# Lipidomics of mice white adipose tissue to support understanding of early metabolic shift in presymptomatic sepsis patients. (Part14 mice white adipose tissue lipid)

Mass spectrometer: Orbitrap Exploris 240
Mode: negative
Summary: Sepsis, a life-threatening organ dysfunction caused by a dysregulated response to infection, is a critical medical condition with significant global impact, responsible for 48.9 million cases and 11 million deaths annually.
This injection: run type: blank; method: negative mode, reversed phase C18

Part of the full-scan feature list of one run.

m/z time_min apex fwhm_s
342.969 18.68 3.4e4 12
543.163 18.68 2.3e4 12
250.145 18.69 2.6e4 15
786.842 18.70 2.9e4 20
408.887 18.70 2.8e4 13
262.892 18.70 2.4e4 30
667.858 18.71 3.5e4 3
206.942 18.71 2.6e4 23
475.858 18.71 2.6e4 15
734.830 18.71 2.5e4 7
226.978 18.71 2.4e4 24
291.200 18.72 5.7e4 197
779.826 18.72 3.7e4 16
596.839 18.72 2.5e4 6
383.865 18.73 2.5e4 35
776.814 18.73 2.5e4 15
608.193 18.74 2.9e4 29
500.141 18.74 2.9e4 38
293.885 18.74 2.7e4 69
315.965 18.74 2.6e4 14
757.835 18.74 2.5e4 19
218.817 18.78 2.8e4 30
543.872 18.78 2.3e4 9
809.849 18.79 2.7e4 24
359.875 18.80 3.0e4 52
543.846 18.80 2.7e4 18
638.824 18.81 2.7e4 26
597.856 18.81 2.6e4 17
242.176 18.82 2.5e4 14
515.133 18.83 2.9e4 34
705.821 18.83 2.8e4 12
259.897 18.83 2.4e4 36
288.858 18.85 3.8e4 50
431.857 18.85 2.9e4 35
331.979 18.85 2.9e4 19
208.936 18.85 2.9e4 48
271.228 18.85 2.6e4 18
516.190 18.85 2.4e4 8
581.526 18.86 3.5e4 101
385.953 18.86 2.4e4 11
525.144 18.87 2.9e4 11
418.915 18.88 3.1e4 67
515.113 18.88 2.4e4 7
747.806 18.90 2.3e4 7
385.879 18.91 2.7e4 37
230.843 18.91 2.4e4 11
399.927 18.92 3.7e4 45
445.085 18.92 2.5e4 17
322.893 18.93 3.0e4 41
253.965 18.94 3.1e4 16
543.873 18.94 2.8e4 17
629.828 18.94 2.5e4 13
560.809 18.94 2.5e4 7
529.147 18.95 3.8e4 30
214.953 18.95 2.8e4 40
420.899 18.96 2.5e4 12
427.862 18.96 2.4e4 10
566.903 18.98 2.5e4 14
256.940 18.98 2.4e4 46
604.196 18.99 3.9e4 63
383.143 18.99 3.5e4 42
227.931 18.99 3.1e4 177
648.853 18.99 2.7e4 39
252.997 18.99 2.7e4 25
327.180 18.99 2.5e4 20
410.956 18.99 2.4e4 26
626.548 18.99 2.4e4 4
561.840 19.01 3.4e4 19
490.824 19.01 3.3e4 9
394.175 19.01 3.2e4 36
417.899 19.01 2.7e4 8
341.109 19.02 2.8e4 22
380.159 19.03 2.8e4 3
252.916 19.04 3.5e4 18
250.145 19.04 2.8e4 28
242.176 19.04 2.6e4 5
433.128 19.04 2.4e4 5
303.851 19.05 2.4e4 6
317.965 19.06 3.5e4 94
796.814 19.06 2.8e4 15
320.875 19.07 3.0e4 99
441.974 19.07 2.5e4 10
809.850 19.08 2.8e4 12
337.205 19.08 2.6e4 60
331.979 19.09 2.7e4 24
209.080 19.10 4.4e4 113
369.127 19.10 3.3e4 70
220.814 19.10 2.9e4 14
446.103 19.12 3.6e4 97
248.922 19.12 2.4e4 24
760.777 19.13 2.3e4 6
718.798 19.14 2.9e4 14
262.893 19.14 2.8e4 9
475.857 19.14 2.6e4 3
677.545 19.14 2.3e4 22
636.214 19.14 2.3e4 12
254.917 19.14 2.3e4 22
410.162 19.15 4.4e4 69
689.848 19.15 3.5e4 3
352.952 19.15 2.5e4 3
626.798 19.15 2.4e4 14
305.216 19.16 4.2e4 127
596.165 19.16 2.9e4 45
866.792 19.16 2.5e4 7
286.861 19.17 3.7e4 104
204.980 19.17 2.6e4 18
734.829 19.17 2.4e4 10
728.826 19.17 2.4e4 9
349.912 19.18 2.3e4 15
341.913 19.19 4.1e4 64
416.846 19.19 3.1e4 9
692.790 19.19 3.0e4 19
500.142 19.19 2.4e4 24
293.179 19.20 5.7e4 78
628.796 19.20 2.8e4 10
788.778 19.20 2.5e4 12
223.985 19.21 5.4e4 97
396.146 19.22 4.4e4 47
353.200 19.22 3.6e4 15
381.868 19.22 3.5e4 51
583.118 19.22 3.1e4 17
560.808 19.22 2.5e4 5
620.809 19.22 2.5e4 13
458.129 19.24 3.0e4 51
475.886 19.24 2.5e4 6
209.155 19.25 2.4e4 24
584.206 19.26 2.8e4 10
485.911 19.26 2.8e4 43
441.974 19.26 2.3e4 18
608.193 19.27 3.0e4 23
322.872 19.27 2.4e4 40
218.817 19.27 2.4e4 5
383.880 19.27 2.3e4 6
333.135 19.28 2.5e4 16
227.494 19.28 2.5e4 23
597.134 19.29 2.8e4 7
634.891 19.29 2.6e4 12
383.865 19.30 2.9e4 3
293.885 19.31 2.7e4 28
860.846 19.31 2.7e4 12
408.887 19.31 2.6e4 11
320.904 19.31 2.4e4 12
953.234 19.33 3.6e4 57
253.965 19.33 2.6e4 11
617.226 19.34 3.9e4 9
475.886 19.34 3.4e4 26
646.243 19.34 2.8e4 64
420.899 19.34 2.4e4 13
394.175 19.36 2.8e4 16
370.002 19.36 2.5e4 13
417.925 19.36 2.4e4 23
689.848 19.38 3.6e4 15
597.134 19.38 3.3e4 28
677.545 19.38 2.7e4 25
424.177 19.38 2.6e4 12
206.942 19.38 2.6e4 20
556.212 19.38 2.3e4 16
626.548 19.38 2.3e4 6
952.235 19.39 3.1e4 28
679.819 19.39 2.8e4 22
825.824 19.39 2.5e4 5
230.843 19.40 2.7e4 20
637.834 19.40 2.7e4 13
628.250 19.40 2.4e4 8
350.955 19.41 3.5e4 61
486.903 19.41 3.1e4 14
866.795 19.41 2.5e4 3
370.886 19.41 2.5e4 39
656.159 19.41 2.4e4 6
456.132 19.42 4.2e4 16
558.811 19.42 3.2e4 16
718.799 19.42 2.5e4 14
240.059 19.43 4.4e4 5
254.101 19.44 3.6e4 24
345.171 19.44 3.1e4 19
259.897 19.44 2.6e4 32
543.162 19.44 2.6e4 14
204.981 19.44 2.5e4 22
453.867 19.44 2.4e4 8
847.813 19.45 3.5e4 5
444.939 19.47 2.8e4 14
431.857 19.48 2.7e4 10
299.960 19.49 2.6e4 3
233.915 19.49 2.5e4 3
416.846 19.50 3.8e4 44
747.806 19.50 2.7e4 23
424.177 19.50 2.6e4 6
589.900 19.50 2.4e4 11
581.141 19.50 2.3e4 6
604.196 19.52 4.0e4 75
245.893 19.52 2.6e4 5
508.122 19.52 2.3e4 8
594.167 19.53 3.5e4 25
543.873 19.53 3.3e4 24
274.982 19.53 3.3e4 78
521.912 19.55 2.9e4 9
620.809 19.55 2.9e4 16
253.965 19.55 2.5e4 15
340.899 19.56 3.1e4 115
554.890 19.56 2.8e4 19
